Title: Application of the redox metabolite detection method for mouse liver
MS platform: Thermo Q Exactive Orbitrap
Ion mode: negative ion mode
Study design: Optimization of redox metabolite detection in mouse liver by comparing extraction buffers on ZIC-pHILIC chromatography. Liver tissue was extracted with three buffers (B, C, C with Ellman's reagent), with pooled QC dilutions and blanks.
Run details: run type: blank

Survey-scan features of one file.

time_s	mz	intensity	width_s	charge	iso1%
3	216.854	1.4e5	8	-	-
3	294.831	8.0e4	3	-	-
3	134.895	5.9e4	8	-	-
8	96.977	8.6e4	35	-	-
9	115.076	3.9e5	14	-	-
18	121.030	3.3e5	17	-	-
20	162.960	6.8e4	12	-	-
21	100.986	2.0e5	20	-	-
27	116.929	6.7e5	15	-	-
27	192.912	2.5e4	6	-	-
32	93.019	3.7e4	69	-	-
32	221.182	3.4e4	7	-	-
34	135.945	4.3e5	11	-	-
35	165.997	2.6e4	41	-	-
37	232.925	2.9e4	4	-	-
38	89.024	2.0e5	36	-	-
40	100.986	2.1e5	27	-	-
40	162.961	8.6e4	29	-	-
43	115.076	3.9e5	8	-	-
44	96.977	9.8e4	36	-	-
49	135.971	6.8e5	15	-	-
50	88.040	5.5e4	69	-	-
52	135.945	3.3e5	6	-	-
55	156.943	3.1e4	24	-	-
58	115.076	3.9e5	8	-	-
58	135.945	3.3e5	6	-	-
59	162.961	7.3e4	12	-	-
61	139.077	3.0e4	11	-	-
62	248.973	2.6e4	9	-	-
64	201.113	2.7e4	26	-	-
65	91.022	1.1e6	17	-	-
65	89.024	2.2e5	39	-	-
65	223.134	2.4e4	6	-	-
67	180.990	2.8e4	29	-	-
68	232.925	3.3e4	8	-	-
68	272.883	2.6e4	8	-	-
68	187.061	2.4e4	32	-	-
73	121.030	3.3e5	5	-	-
73	96.009	2.4e4	88	-	-
74	146.966	2.2e5	189	-	-
74	87.045	1.7e5	125	-	-
76	101.981	2.8e4	33	-	-
80	156.943	2.8e4	6	-	-
82	115.077	3.8e5	9	-	-
83	121.030	3.5e5	11	-	-
83	162.961	8.1e4	36	-	-
83	222.915	2.9e4	8	-	-
88	257.925	2.8e4	3	-	-
91	125.061	3.1e4	47	-	-
94	91.022	9.6e5	6	-	-
94	121.030	3.3e5	32	-	-
95	76.970	2.5e5	39	-	-
95	135.945	2.4e5	9	-	-
95	114.936	3.6e4	14	-	-
97	232.925	3.2e4	5	-	-
97	153.997	2.5e4	60	-	-
98	93.019	3.5e4	6	-	-
98	395.390	2.5e4	5	-	-
101	166.958	2.5e4	12	-	-
103	162.961	9.2e4	11	-	-
104	115.076	3.8e5	20	-	-
107	88.040	4.1e4	50	-	-
112	313.079	6.0e4	12	-	-
112	298.943	4.2e4	6	-	-
116	91.022	1.1e6	60	-	-
116	100.986	2.3e5	48	-	-
116	133.066	2.6e4	54	-	-
118	239.060	1.4e5	34	-	-
118	162.961	7.8e4	11	-	-
118	201.113	2.9e4	74	-	-
118	221.182	2.6e4	9	-	-
118	183.139	2.5e4	42	-	-
118	240.059	2.5e4	17	-	-
119	241.145	6.6e4	11	-	-
119	114.936	5.1e4	11	-	-
119	197.155	3.3e4	20	-	-
119	192.103	2.4e4	27	-	-
121	115.076	4.0e5	5	-	-
124	166.023	2.7e4	68	-	-
126	115.076	4.0e5	5	-	-
126	89.024	1.9e5	20	-	-
126	114.936	5.0e4	9	-	-
126	244.985	3.7e4	8	-	-
127	93.019	4.3e4	24	-	-
127	167.038	3.0e4	48	-	-
129	121.030	3.3e5	9	-	-
130	131.035	3.1e4	32	-	-
132	76.970	2.5e5	38	-	-
132	96.977	1.1e5	112	-	-
132	149.061	3.0e4	15	-	-
132	234.158	3.0e4	9	-	-
132	381.232	2.4e4	8	-	-
133	89.024	2.1e5	39	-	-
133	162.961	8.1e4	20	-	-
135	197.958	2.4e4	89	-	-
136	115.076	4.0e5	14	-	-
136	252.073	2.9e4	6	-	-
136	159.103	2.8e4	45	-	-
138	94.981	2.8e6	167	-	-
138	130.096	2.5e4	20	-	-
